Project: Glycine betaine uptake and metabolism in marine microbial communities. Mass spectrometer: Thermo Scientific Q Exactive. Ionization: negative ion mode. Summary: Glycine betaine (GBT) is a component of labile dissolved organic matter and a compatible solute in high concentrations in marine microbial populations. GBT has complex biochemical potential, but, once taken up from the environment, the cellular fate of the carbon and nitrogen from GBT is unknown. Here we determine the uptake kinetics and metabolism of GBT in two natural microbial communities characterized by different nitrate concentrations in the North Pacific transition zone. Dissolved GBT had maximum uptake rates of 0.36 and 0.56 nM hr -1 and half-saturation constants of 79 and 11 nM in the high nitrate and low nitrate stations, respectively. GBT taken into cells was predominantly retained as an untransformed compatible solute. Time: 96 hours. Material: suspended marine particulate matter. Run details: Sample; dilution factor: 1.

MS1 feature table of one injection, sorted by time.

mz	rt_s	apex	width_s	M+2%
60.9788	494	3.1e5	20	-
61.0050	494	2.2e5	10	-
227.9004	494	1.8e5	4	-
174.8279	495	2.7e5	14	-
101.0595	495	2.6e5	35	-
168.8354	496	7.0e5	25	-
182.9294	496	2.2e5	14	-
210.9311	496	1.6e5	19	-
208.9342	497	3.3e5	41	-
61.0174	498	5.4e5	11	-
227.8965	498	1.2e5	8	-
164.8385	498	1.2e5	12	-
96.0079	498	1.1e5	7	-
128.9981	498	9.4e4	5	-
159.9045	500	2.0e5	19	-
208.0611	500	1.7e5	22	-
100.0028	500	8.9e4	15	-
151.0252	501	2.0e5	11	-
132.8991	501	1.8e5	22	-
162.8416	501	1.3e5	22	-
89.0232	501	1.0e5	21	-
137.8907	502	1.4e5	25	-
130.9952	502	9.9e4	10	-
161.0451	502	7.5e4	5	-
121.0508	503	3.4e5	5	-
171.0667	503	3.2e5	5	-
198.0779	503	1.9e5	6	-
188.0922	503	1.9e5	29	-
145.0510	504	7.6e5	4	-
65.0133	504	6.2e5	4	-
91.0290	504	5.5e5	6	-
92.0242	504	4.9e5	4	-
131.0352	504	4.2e5	4	-
163.0615	504	4.2e5	5	-
136.0506	504	4.0e5	4	-
148.0506	504	3.5e5	4	-
120.0556	504	3.4e5	17	-
130.0399	504	3.3e5	4	-
134.0350	504	3.3e5	4	-
133.0509	504	3.2e5	4	-
157.0510	504	3.0e5	4	-
118.0399	504	2.9e5	5	-
105.0446	504	2.9e5	11	-
122.0347	504	2.8e5	3	-
124.0505	504	2.8e5	8	-
114.9351	504	2.6e5	44	-
110.0348	504	2.3e5	9	-
150.0663	504	2.3e5	4	-
107.0239	504	2.2e5	12	-
138.0662	504	2.1e5	6	-
99.0188	504	2.1e5	6	-
111.0552	504	2.1e5	32	-
147.0666	504	2.0e5	16	-
177.0774	504	1.6e5	7	-
95.0239	504	1.6e5	24	-
150.8856	504	1.4e5	32	-
173.0821	504	1.1e5	4	-
125.0345	504	1.1e5	38	-
210.8417	504	1.0e5	12	-
210.0589	504	7.8e4	10	-
169.0974	505	1.0e5	13	-
87.0187	506	1.3e5	14	-
60.8695	507	5.6e5	7	-
60.9567	507	2.2e5	29	-
268.8012	507	1.2e5	25	-
135.8937	508	3.7e5	33	-
63.9994	508	1.5e5	19	-
214.0795	508	9.0e4	6	-
152.8827	509	1.6e5	19	-
72.0079	509	1.1e5	15	-
180.8588	509	1.0e5	35	-
186.0778	510	2.0e5	15	-
117.0181	510	1.1e5	9	-
72.9918	510	1.0e5	10	-
346.8718	510	9.0e4	36	-
128.9981	510	7.9e4	7	-
137.0347	510	6.9e4	11	-
95.9789	511	1.1e5	23	-
136.8620	513	2.7e5	83	-
116.0243	513	9.0e4	8	-
134.8639	514	6.4e5	86	-
129.8918	514	3.9e5	71	-
214.0800	514	9.7e4	15	-
111.0188	514	9.4e4	41	-
61.0175	516	4.0e5	8	-
89.0231	516	8.7e4	13	-
286.9119	517	1.4e5	11	-
60.9735	517	1.3e5	7	-
61.9987	517	8.9e4	10	-
87.0187	517	8.8e4	25	-
100.9844	517	6.4e4	11	-
256.2362	518	9.6e4	19	-
115.0389	518	9.4e4	40	-
169.0974	518	8.9e4	9	-
258.0562	518	6.7e4	7	-
61.0007	519	8.2e5	9	-
60.8695	519	4.8e5	9	-
256.0594	519	1.8e5	16	-
74.0234	519	1.2e5	28	-
232.9244	519	1.1e5	21	-
213.0726	520	9.9e4	9	-
61.0037	522	2.0e5	10	-
186.0181	522	1.8e5	12	-
61.0044	523	1.6e5	8	-
137.9395	523	1.1e5	70	-
188.0151	523	6.9e4	8	-
210.0589	523	6.3e4	10	-
99.9689	523	5.9e4	10	-
60.9831	524	8.0e5	21	-
191.0126	524	1.5e5	12	-
108.0191	524	1.3e5	16	-
138.0662	524	1.0e5	5	-
149.0458	524	9.1e4	20	-
172.0621	524	8.6e4	11	-
227.8968	525	1.3e5	33	-
201.1127	525	1.2e5	11	-
225.0890	525	9.8e4	7	-
187.0618	525	7.4e4	8	-
239.1060	525	6.1e4	39	-
150.0411	526	7.3e5	13	-
60.8695	526	3.8e5	7	-
136.0119	526	1.6e5	8	-
189.0155	527	4.2e5	14	-
96.9209	527	2.5e5	62	-
248.0532	527	1.6e5	57	-
162.0664	527	1.2e5	34	-
196.0642	527	1.1e5	22	-
102.0548	527	9.0e4	24	-
148.8628	528	1.6e5	33	-
61.0359	528	1.5e5	11	-
60.9474	529	2.4e5	29	-
156.0421	529	6.2e4	14	-
215.0737	530	7.9e4	18	-
96.9763	531	1.2e5	7	-
174.8602	531	6.7e4	7	-
61.0267	532	1.3e5	10	-
103.9978	533	5.5e4	8	-
61.0166	534	4.1e5	8	-
210.0590	534	7.8e4	18	-
348.8693	535	7.0e4	15	-
159.9045	535	5.5e4	12	-
164.8385	536	6.3e4	23	-
114.9191	536	4.8e4	10	-
61.0045	537	1.2e5	7	-
96.9593	537	1.0e5	16	-
72.0079	537	7.5e4	8	-
156.9968	537	7.2e4	17	-
94.9558	537	4.9e4	6	-
169.0974	538	6.2e4	16	-
92.0242	539	6.8e5	4	-
131.0352	539	5.4e5	4	-
65.0132	539	5.0e5	4	-
136.0505	539	4.4e5	4	-
122.0348	539	4.4e5	4	-
120.0556	539	4.4e5	4	-
163.0616	539	3.9e5	4	-
66.0085	539	3.2e5	6	-
147.0666	539	2.9e5	6	-
90.0085	539	2.5e5	5	-
175.0618	539	2.4e5	5	-
93.0081	539	2.3e5	4	-
65.9972	539	2.1e5	12	-
108.0191	539	1.8e5	5	-
189.0775	539	1.7e5	6	-
202.0729	539	1.5e5	6	-
112.9844	539	1.4e5	13	-
116.0243	539	1.3e5	17	-
172.0275	539	1.3e5	14	-
138.0662	539	1.3e5	15	-
137.0346	539	1.0e5	12	-
195.0437	539	1.0e5	12	-
117.0187	539	9.1e4	6	-
184.0621	539	8.5e4	11	-
99.9689	539	7.9e4	14	-
239.1125	539	3.8e4	18	-
61.0272	540	9.4e4	7	-
291.0668	541	1.1e5	11	-
246.0571	542	3.1e5	75	-
289.0696	542	3.1e5	14	-
138.8590	542	5.2e4	11	-
152.8827	542	4.0e4	7	-
61.9980	543	8.8e4	10	-
152.9948	543	5.9e4	13	-
183.0669	543	4.6e4	4	-
112.9980	544	2.9e5	99	-
125.9452	544	5.8e4	9	-
94.9558	544	3.9e4	14	-
311.1687	546	5.2e4	13	-
217.1078	548	7.5e4	17	-
88.0391	549	4.6e4	9	-
259.9359	550	5.2e4	13	-
208.0611	550	4.4e4	15	-
182.8608	550	3.0e4	15	-
65.0133	551	4.6e5	6	-
134.0349	551	3.8e5	10	-
186.0778	551	2.9e5	8	-
107.0239	551	2.2e5	10	-
90.0085	551	2.2e5	8	-
93.0082	551	2.0e5	10	-
65.9972	551	1.9e5	8	-
173.0816	551	1.8e5	20	-
108.0191	551	1.5e5	8	-
177.0773	551	1.3e5	7	-
111.0188	551	1.1e5	10	-
190.0727	551	9.9e4	10	-
270.1114	551	9.8e4	13	-
213.0887	551	9.6e4	9	-
104.0242	551	8.6e4	5	-
161.0456	551	8.5e4	9	-
97.0395	551	7.9e4	14	-
158.0464	551	7.7e4	8	-
195.0437	551	7.6e4	10	-
165.0773	551	6.4e4	18	-
228.0887	551	5.6e4	15	-
146.0543	551	4.9e4	16	-
128.0090	551	4.9e4	11	-
150.0298	551	4.7e4	6	-
84.0272	551	4.6e4	10	-
132.8667	552	8.0e5	22	-
60.9830	552	4.6e5	6	-
60.8695	552	2.1e5	4	-
174.0775	552	4.7e4	14	-
61.0025	553	1.7e5	16	-
160.0507	553	7.8e4	7	-
146.0349	553	7.3e4	15	-
108.0384	553	4.6e4	11	-
63.9994	553	4.4e4	8	-
142.0400	553	4.0e4	8	-
171.0657	554	4.0e5	13	-
127.0753	554	1.3e5	11	-
146.0713	554	9.4e4	8	-
60.9570	554	8.3e4	10	-
462.9895	554	8.1e4	13	-
133.0396	554	6.8e4	18	-
124.1207	554	6.2e4	13	-
412.1477	555	8.2e4	12	-
138.8591	555	5.5e4	20	-
61.0102	555	5.4e4	7	-
464.9856	555	4.1e4	12	-
93.0194	555	3.1e4	8	-
161.0824	556	8.4e4	10	-
89.0132	556	7.6e4	17	-
96.9590	556	7.5e4	7	-
183.0668	556	6.1e4	10	-
301.9826	557	1.1e5	12	-
108.9186	557	7.5e4	23	-
123.0076	557	4.3e4	5	-
105.0180	557	3.3e4	12	-
197.9726	558	2.0e5	17	-
329.4826	558	6.6e4	8	-
126.9024	558	1.5e5	40	-
303.9796	558	8.5e4	22	-
250.9762	558	7.4e4	10	-
299.9855	558	6.2e4	10	-
91.9655	558	4.5e4	9	-
88.0391	558	2.6e4	6	-
195.9755	559	3.8e5	14	-
111.9257	559	4.9e4	23	-
305.9764	559	3.9e4	5	-
330.4811	559	3.9e4	7	-
89.9684	560	2.1e5	15	-
96.9208	560	1.7e5	6	-
125.9452	560	1.2e5	16	-
140.9748	561	4.1e5	15	-
142.9719	561	4.0e5	15	-
87.9714	561	3.8e5	10	-
193.9784	561	3.0e5	17	-
187.0969	561	2.8e5	13	-
74.9389	561	2.4e5	23	-
112.9219	561	2.3e5	42	-
144.9689	561	1.7e5	11	-
123.9482	561	9.8e4	11	-
106.9215	561	8.5e4	6	-
356.9831	561	6.1e4	7	-
199.1698	562	4.4e4	9	-
130.9562	562	3.4e4	7	-
179.0343	563	6.0e4	13	-
61.0036	564	1.1e5	4	-
216.0885	564	8.6e4	8	-
210.0781	564	6.0e4	22	-
225.0891	564	5.5e4	8	-
100.9699	564	5.2e4	8	-
201.0775	564	4.9e4	5	-
110.9248	565	2.9e5	51	-
244.0824	565	2.6e5	13	-
60.8695	565	2.2e5	7	-
202.0729	566	6.1e4	6	-
239.1129	566	5.3e4	8	-
119.0240	566	4.9e4	8	-
61.0011	567	5.0e5	9	-
137.0346	567	7.5e4	8	-
94.9558	567	5.0e4	9	-
132.8668	569	7.5e5	11	-
146.8657	569	4.7e5	13	-
167.0124	569	4.6e5	11	-
144.8687	569	4.4e5	52	-
154.0170	569	3.2e5	11	-
232.9244	569	8.7e4	7	-
134.8825	570	3.8e5	8	-
92.9587	570	1.6e5	10	-
136.8906	571	8.3e5	10	-
145.0510	571	6.8e5	10	-
130.0399	571	3.9e5	9	-
135.8937	571	3.7e5	7	-
134.0349	571	3.6e5	4	-
163.0616	571	3.5e5	5	-
208.9341	571	3.1e5	9	-
159.0666	571	2.8e5	5	-
122.0348	571	2.4e5	18	-
198.0779	571	2.1e5	11	-
189.0773	571	1.7e5	16	-
164.8387	571	1.7e5	4	-
210.9311	571	1.5e5	5	-
173.0822	571	1.4e5	17	-
172.0621	571	1.4e5	5	-
128.0342	571	1.1e5	9	-
177.0772	571	1.1e5	9	-
268.8010	571	9.3e4	4	-
184.0621	571	8.9e4	4	-
148.0506	572	3.1e5	5	-
159.9045	572	2.8e5	5	-
182.9293	572	2.8e5	4	-
186.0779	572	2.6e5	12	-
175.0617	572	2.3e5	17	-
124.0505	572	2.1e5	19	-
150.8856	572	1.4e5	6	-
257.9390	572	1.4e5	20	-
138.0661	572	1.4e5	12	-
162.8414	572	1.2e5	9	-
132.8991	572	1.2e5	11	-
256.0591	572	1.1e5	5	-
185.0819	572	1.1e5	6	-
164.0344	572	7.9e4	10	-
169.8331	573	8.3e5	6	-
168.8354	573	7.8e5	7	-
172.8294	573	6.6e5	7	-
167.8359	573	6.4e5	6	-
171.8305	573	3.5e5	8	-
174.8278	573	2.7e5	6	-
97.0395	573	1.3e5	13	-
346.8718	575	2.1e5	20	-
115.0389	575	1.7e5	13	-
60.8694	576	6.1e5	10	-
61.0267	576	2.5e5	23	-
162.0664	576	1.9e5	16	-
146.0713	576	1.5e5	12	-
121.0989	576	1.3e5	12	-
101.0344	576	1.1e5	8	-
133.0590	576	9.9e4	11	-
117.0181	576	8.2e4	13	-
101.0596	576	3.1e5	35	-
78.9176	577	1.7e5	33	-
138.0186	577	1.5e5	44	-
239.1057	577	9.1e4	9	-
123.0552	578	3.1e5	12	-
348.8695	578	2.0e5	10	-
120.0555	579	4.2e5	9	-
121.0508	579	3.9e5	17	-
157.0510	579	3.0e5	9	-
114.0185	579	1.5e5	21	-
144.0557	579	1.4e5	13	-
125.8989	580	1.5e5	26	-
228.9316	580	1.2e5	18	-
61.0020	581	6.8e5	5	-
60.8695	581	6.3e5	6	-
96.9762	581	1.4e5	17	-
125.0345	581	7.9e4	11	-
65.0133	582	7.3e5	5	-
166.0534	582	6.4e5	79	-
91.0289	582	6.2e5	19	-
68.0129	582	4.8e5	8	-
92.0241	582	4.6e5	6	-
99.0188	582	2.5e5	16	-
95.0239	582	2.4e5	29	-
60.9781	582	2.3e5	26	-
111.0552	582	2.3e5	8	-
110.0347	582	1.8e5	20	-
205.1592	583	1.7e5	30	-
60.9744	583	1.4e5	4	-
102.0548	583	1.4e5	6	-
81.0445	584	2.3e5	33	-
92.0493	584	1.1e5	12	-
116.9333	585	1.3e5	18	-
255.2329	587	5.6e5	86	-
215.0737	587	1.7e5	21	-
188.9387	587	1.4e5	9	-
60.8695	588	5.5e5	9	-
227.9001	588	1.9e5	17	-
76.9901	588	1.4e5	20	-
129.0910	589	1.8e5	69	-
72.0078	589	1.5e5	16	-
129.0182	591	7.1e5	12	-
194.9052	591	1.5e5	42	-
85.0283	592	2.8e5	15	-
157.0114	592	1.2e5	23	-
61.0046	593	3.4e5	14	-
61.0266	593	2.4e5	7	-
203.0922	594	2.0e5	16	-
107.0239	594	1.5e5	10	-
149.0454	594	9.1e4	6	-
